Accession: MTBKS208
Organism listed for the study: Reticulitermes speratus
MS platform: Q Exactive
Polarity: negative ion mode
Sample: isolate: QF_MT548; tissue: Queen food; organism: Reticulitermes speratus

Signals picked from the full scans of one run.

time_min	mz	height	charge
58.66	507.801	2.1e4	-
58.66	654.725	2.1e4	-
58.66	641.799	2.0e4	-
58.66	595.758	2.0e4	-
58.66	463.771	2.0e4	-
58.66	551.751	1.9e4	-
58.66	537.796	1.9e4	-
58.66	499.790	1.8e4	-
58.66	568.776	1.7e4	-
58.66	549.752	1.7e4	-
58.66	637.805	1.6e4	-
58.66	350.860	1.6e4	-
58.66	582.751	1.6e4	-
58.66	441.789	1.6e4	-
58.66	514.839	1.6e4	-
58.66	395.783	1.5e4	-
58.66	533.777	1.5e4	-
58.66	586.746	1.5e4	-
58.66	567.799	1.5e4	-
58.66	581.753	1.4e4	-
58.66	535.796	1.3e4	-
58.66	504.783	1.3e4	-
58.66	504.805	1.3e4	-
58.66	535.776	1.2e4	-
58.66	520.779	1.2e4	-
58.66	668.712	1.2e4	-
58.66	580.755	1.1e4	-
58.66	353.858	1.0e4	-
58.66	569.894	9.4e3	-
58.66	481.841	9.3e3	-
58.66	547.733	9.0e3	-
58.66	543.717	8.9e3	-
58.66	744.676	8.6e3	-
58.66	409.148	8.6e3	-
58.66	494.796	8.4e3	-
58.70	385.881	8.6e3	-
58.75	270.964	8.6e3	-
58.78	623.753	1.2e4	-
59.08	288.852	1.1e4	-
59.11	281.926	1.1e4	-
